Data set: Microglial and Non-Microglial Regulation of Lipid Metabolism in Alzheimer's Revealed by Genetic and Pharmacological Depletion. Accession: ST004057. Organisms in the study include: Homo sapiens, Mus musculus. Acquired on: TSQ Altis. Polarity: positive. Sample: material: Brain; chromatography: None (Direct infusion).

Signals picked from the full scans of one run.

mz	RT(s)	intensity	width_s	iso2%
591.8	2	3.6e5	4	-
639.8	2	2.8e5	4	-
871.2	2	2.7e5	5	-
962.8	3	2.2e5	5	-
699.1	3	4.0e5	3	-
636.9	3	2.3e5	6	-
751.9	3	1.5e5	5	-
642.0	4	3.6e5	5	-
606.5	4	2.8e5	4	-
819.7	4	2.5e5	4	-
621.7	4	3.3e5	5	-
630.8	4	3.0e5	7	-
981.9	4	2.4e5	4	-
683.1	5	3.2e5	5	-
756.7	5	2.4e5	6	-
753.7	5	2.3e5	4	-
963.8	5	1.8e5	3	-
667.5	5	2.5e5	5	-
880.4	5	2.4e5	5	-
581.6	5	1.6e5	3	-
660.0	5	1.3e5	4	-
575.9	6	3.6e5	3	-
708.9	6	2.3e5	6	-
929.2	6	2.0e5	4	-
594.9	6	1.5e5	3	-
898.5	6	3.4e5	3	-
632.9	6	2.4e5	4	-
971.2	6	2.1e5	4	-
552.6	7	2.8e5	6	-
924.3	7	2.4e5	4	-
567.9	7	2.7e5	3	-
528.0	8	2.4e5	3	-
582.1	8	1.9e5	4	-
708.1	8	1.5e5	5	-
626.6	8	2.9e5	7	-
922.3	8	2.2e5	4	-
796.7	8	2.2e5	6	-
596.2	8	2.2e5	4	-
803.8	9	3.0e5	5	-
886.1	9	2.2e5	4	-
607.8	9	1.7e5	7	-
609.3	9	2.8e5	4	-
663.0	9	2.6e5	4	-
935.2	9	2.1e5	4	-
911.4	10	3.1e5	7	-
895.9	10	2.8e5	9	-
898.1	10	2.5e5	3	-
926.8	10	2.4e5	8	-
610.0	10	2.2e5	3	-
820.7	10	4.2e5	3	-
883.4	10	3.6e5	8	-
691.6	10	3.5e5	8	-
522.7	10	3.3e5	6	-
969.4	10	3.1e5	5	-
585.2	10	2.8e5	4	-
948.2	10	2.6e5	4	-
532.0	11	3.9e5	3	-
536.2	11	3.7e5	4	-
939.6	11	3.3e5	4	-
583.8	11	2.9e5	6	-
640.1	11	2.9e5	15	-
633.0	11	4.1e5	5	-
968.8	11	3.6e5	6	-
599.8	11	3.6e5	8	-
650.5	11	3.4e5	14	-
982.4	11	3.2e5	13	-
710.1	11	3.1e5	7	-
668.5	11	3.0e5	9	-
889.8	11	2.9e5	5	-
690.9	11	2.8e5	5	-
920.8	11	2.8e5	5	-
641.9	11	2.0e5	4	-
507.7	12	3.5e5	3	-
861.2	12	3.1e5	7	-
959.2	12	2.8e5	11	-
979.9	12	2.7e5	9	-
615.2	12	2.5e5	5	-
867.9	12	2.4e5	3	-
949.9	12	2.4e5	7	-
706.8	12	2.4e5	7	-
687.7	12	4.0e5	10	-
898.6	12	4.0e5	9	-
505.4	12	3.8e5	12	-
551.0	12	3.4e5	4	-
944.0	12	3.3e5	6	-
977.6	12	3.2e5	5	-
853.7	12	3.1e5	3	-
908.2	12	3.0e5	3	-
989.0	12	2.9e5	12	-
971.1	12	2.8e5	3	-
825.8	12	2.7e5	3	-
919.0	12	2.0e5	6	-
633.8	13	4.2e5	5	-
984.6	13	3.8e5	4	-
560.6	13	3.6e5	15	-
654.8	13	3.6e5	7	-
676.9	13	3.5e5	10	-
997.0	13	2.9e5	11	-
544.2	13	2.9e5	13	-
717.8	13	2.4e5	4	-
596.6	13	3.6e5	6	-
829.5	13	3.3e5	12	-
576.3	13	3.3e5	11	-
723.1	13	3.3e5	7	-
757.9	13	2.8e5	5	-
592.2	13	2.3e5	3	-
682.8	14	3.9e5	8	-
994.2	14	3.4e5	6	-
639.7	14	3.4e5	15	-
877.9	14	3.3e5	6	-
644.8	14	2.8e5	16	-
609.7	14	2.6e5	18	-
531.0	14	3.7e5	6	-
884.3	14	3.7e5	13	-
515.1	14	3.6e5	7	-
720.2	14	3.6e5	6	-
820.1	14	3.5e5	3	-
907.6	14	3.2e5	12	-
672.3	14	3.2e5	15	-
995.9	14	3.0e5	11	-
648.8	14	2.8e5	4	-
855.2	14	2.8e5	6	-
639.3	14	2.8e5	11	-
872.6	15	3.5e5	15	-
643.0	15	3.4e5	3	-
624.6	15	3.1e5	16	-
635.9	15	2.7e5	7	-
650.2	15	2.6e5	9	-
997.6	15	4.2e5	23	-
591.7	15	3.2e5	2	-
727.9	15	2.9e5	5	-
992.0	15	2.6e5	7	-
605.0	16	3.5e5	5	-
969.5	16	3.4e5	8	-
522.8	16	3.2e5	5	-
905.6	16	3.2e5	4	-
626.2	16	2.7e5	7	-
939.3	16	3.3e5	9	-
888.1	16	3.3e5	3	-
554.0	16	3.3e5	6	-
970.2	16	3.2e5	4	-
584.8	16	3.1e5	5	-
747.9	16	3.0e5	3	-
581.4	16	2.9e5	8	-
502.1	16	2.9e5	4	-
622.8	16	2.6e5	10	-
566.0	16	2.3e5	5	-
950.9	16	2.3e5	4	-
880.5	17	4.1e5	5	-
936.5	17	3.8e5	14	-
917.0	17	3.7e5	22	-
593.1	17	3.6e5	4	-
952.4	17	3.5e5	14	-
952.9	17	3.5e5	5	-
552.5	17	3.2e5	5	-
958.3	17	3.1e5	16	-
861.3	17	3.0e5	6	-
968.4	17	3.7e5	10	-
932.0	17	3.3e5	8	-
638.2	17	3.2e5	20	-
984.1	17	3.0e5	7	-
772.3	17	2.9e5	5	-
595.0	17	2.6e5	7	-
628.9	17	2.5e5	7	-
961.9	18	3.6e5	10	-
620.9	18	3.4e5	9	-
908.1	18	3.2e5	9	-
974.8	18	2.8e5	6	-
960.0	18	2.7e5	5	-
948.8	18	2.6e5	6	-
513.2	18	4.1e5	5	-
870.2	18	3.3e5	11	-
991.6	18	3.1e5	7	-
583.7	18	2.8e5	4	-
729.4	19	3.7e5	14	-
648.7	19	3.7e5	5	-
561.0	19	3.6e5	10	-
682.1	19	2.8e5	6	-
913.9	19	2.5e5	3	-
566.6	19	2.4e5	4	-
673.4	19	4.1e5	8	-
625.4	19	3.7e5	27	-
983.4	19	3.5e5	18	-
977.6	19	3.4e5	9	-
941.8	19	3.2e5	13	-
922.2	19	3.2e5	12	-
653.4	19	3.0e5	21	-
885.6	19	2.8e5	9	-
748.9	19	2.8e5	5	-
980.8	19	2.8e5	4	-
557.6	20	4.1e5	38	-
690.4	20	3.5e5	15	-
636.7	20	3.2e5	7	-
579.6	20	2.7e5	15	-
934.1	20	3.4e5	6	-
944.3	20	3.1e5	11	-
954.1	20	2.8e5	5	-
594.5	21	4.2e5	6	-
591.3	21	4.1e5	10	-
712.7	21	3.7e5	8	-
930.1	21	3.6e5	8	-
570.8	21	3.6e5	3	-
646.9	21	3.1e5	5	-
531.0	21	2.8e5	7	-
854.8	21	2.7e5	4	-
610.4	21	2.6e5	10	-
866.8	21	2.4e5	4	-
992.4	21	3.9e5	26	-
930.4	21	3.8e5	31	-
684.9	21	3.5e5	12	-
970.0	21	3.5e5	6	-
874.0	21	3.4e5	10	-
975.5	22	4.3e5	24	-
990.1	22	3.5e5	9	-
979.9	22	3.4e5	8	-
972.9	22	3.2e5	6	-
666.5	22	3.2e5	12	-
927.1	22	3.1e5	4	-
595.3	22	2.9e5	12	-
902.1	22	2.9e5	17	-
651.8	22	2.8e5	6	-
958.2	22	2.8e5	7	-
843.8	22	1.9e5	3	-
888.3	22	3.9e5	15	-
554.0	22	3.5e5	10	-
881.0	22	3.2e5	8	-
580.5	22	3.2e5	16	-
998.9	22	2.7e5	6	-
667.3	23	3.7e5	16	-
722.7	23	3.6e5	4	-
883.6	23	3.4e5	14	-
965.1	23	3.3e5	3	-
925.9	23	3.0e5	7	-
716.9	23	2.0e5	2	-
593.5	23	3.9e5	17	-
865.7	23	3.9e5	8	-
744.0	23	3.7e5	3	-
664.8	23	3.3e5	8	-
726.0	23	3.2e5	5	-
986.8	23	3.0e5	5	-
945.2	23	2.9e5	5	-
961.1	23	2.9e5	17	-
904.7	23	2.9e5	5	-
602.1	23	2.6e5	8	-
936.8	24	3.3e5	7	-
582.4	24	3.3e5	5	-
653.5	24	2.8e5	7	-
962.9	24	2.7e5	16	-
555.5	24	4.3e5	14	-
719.1	24	3.9e5	4	-
876.7	24	3.8e5	9	-
823.1	24	3.5e5	4	-
571.9	24	3.4e5	6	-
512.3	24	2.8e5	16	-
725.2	25	4.3e5	7	-
607.2	25	4.3e5	13	-
720.5	25	4.0e5	18	-
686.1	25	3.8e5	9	-
728.2	25	3.7e5	6	-
504.4	25	3.7e5	7	-
938.1	25	3.7e5	7	-
886.7	25	3.6e5	11	-
894.8	25	3.6e5	7	-
669.7	25	3.6e5	3	-
729.6	25	3.5e5	4	-
965.5	25	3.3e5	12	-
565.3	25	3.1e5	31	-
514.8	25	2.6e5	4	-
644.2	25	2.3e5	3	-
905.2	25	2.1e5	5	-
605.2	25	4.1e5	12	-
535.5	25	3.7e5	22	-
926.8	25	3.2e5	4	-
642.8	25	3.2e5	4	-
639.3	25	3.2e5	11	-
505.4	25	3.1e5	4	-
953.1	25	3.0e5	7	-
652.9	25	2.9e5	4	-
976.8	25	2.9e5	7	-
612.0	26	3.8e5	7	-
932.5	26	3.7e5	34	-
925.4	26	3.5e5	25	-
985.6	26	3.2e5	21	-
860.0	26	3.1e5	10	-
542.6	26	4.2e5	11	-
557.2	26	3.8e5	5	-
730.2	26	3.5e5	5	-
753.2	26	3.5e5	4	-
993.6	26	3.2e5	12	-
854.9	26	3.1e5	6	-
975.0	26	2.4e5	4	-
687.3	27	4.1e5	15	-
583.0	27	4.1e5	2	-
928.0	27	3.3e5	10	-
949.1	27	3.3e5	6	-
977.1	27	3.1e5	13	-
607.5	27	4.2e5	6	-
698.2	27	4.0e5	5	-
874.1	27	3.4e5	6	-
981.3	27	3.3e5	5	-
562.5	27	3.1e5	3	-
829.7	27	3.1e5	8	-
991.7	27	2.8e5	3	-
666.2	27	2.7e5	10	-
729.3	28	3.4e5	4	-
590.9	28	3.3e5	4	-
947.3	28	3.0e5	8	-
622.0	28	2.9e5	13	-
581.3	28	2.4e5	5	-
846.8	28	4.3e5	4	-
856.6	28	4.1e5	11	-
731.1	28	4.0e5	6	-
933.1	28	3.7e5	9	-
972.5	28	3.6e5	17	-
558.9	28	3.3e5	6	-
989.0	28	3.1e5	9	-
950.8	28	3.1e5	3	-
893.1	29	3.6e5	7	-
918.4	29	3.2e5	16	-
577.8	29	3.1e5	9	-
564.9	29	2.9e5	3	-
900.0	29	2.8e5	3	-
982.7	29	2.8e5	8	-
945.5	29	4.2e5	13	-
623.4	29	4.1e5	36	-
625.8	29	4.1e5	10	-
600.8	29	3.8e5	5	-
667.5	29	3.8e5	9	-
894.0	29	3.7e5	5	-
952.1	29	3.6e5	8	-
923.6	29	3.5e5	10	-
900.8	29	3.4e5	5	-
664.9	29	3.4e5	7	-
666.8	29	3.3e5	9	-
710.8	29	3.3e5	4	-
873.8	29	2.4e5	5	-
570.9	30	4.1e5	5	-
659.8	30	3.9e5	11	-
716.1	30	3.8e5	5	-
976.1	30	3.7e5	9	-
847.7	30	3.4e5	6	-
670.9	30	2.9e5	4	-
635.6	30	2.8e5	3	-
831.8	30	4.2e5	7	-
729.6	30	3.9e5	4	-
672.6	30	3.6e5	10	-
665.7	30	3.6e5	5	-
985.3	30	3.2e5	8	-
966.1	30	3.1e5	5	-
860.8	30	3.0e5	8	-
964.2	30	2.3e5	6	-
598.5	31	4.1e5	22	-
772.8	31	4.0e5	6	-
879.2	31	3.5e5	5	-
504.6	31	3.5e5	7	-
688.7	31	3.4e5	6	-
986.9	31	3.3e5	7	-
936.7	31	2.8e5	11	-
644.1	31	2.6e5	5	-
627.6	31	4.3e5	13	-
554.9	31	4.1e5	16	-
910.6	31	3.7e5	17	-
611.0	32	4.2e5	12	-
942.9	32	3.5e5	9	-
626.5	32	3.4e5	22	-
830.2	32	3.3e5	5	-
963.5	32	3.2e5	18	-
901.0	32	3.1e5	6	-
961.9	32	2.9e5	4	-
582.3	32	2.6e5	8	-
924.1	32	2.5e5	4	-
515.8	32	2.4e5	4	-
580.3	32	2.4e5	10	-
609.6	32	2.3e5	2	-
503.8	32	2.3e5	4	-
635.4	32	4.3e5	36	-
704.9	32	4.0e5	5	-
663.6	32	3.8e5	6	-
778.9	32	3.0e5	6	-
523.6	32	2.7e5	4	-
889.9	32	2.3e5	5	-
612.0	33	3.7e5	8	-
881.8	33	3.6e5	5	-
981.3	33	3.3e5	7	-
930.9	33	3.1e5	4	-
548.8	33	2.8e5	7	-
953.9	33	2.6e5	6	-
608.0	33	2.4e5	3	-
895.1	33	2.2e5	4	-
751.8	33	2.1e5	6	-
599.1	33	3.9e5	3	-
823.9	33	3.6e5	6	-
980.1	33	2.8e5	3	-
954.7	33	2.8e5	5	-
579.9	33	2.5e5	4	-
581.3	33	2.4e5	4	-
646.0	34	3.6e5	11	-
871.7	34	3.2e5	8	-
624.2	34	2.9e5	11	-
922.0	34	2.3e5	4	-
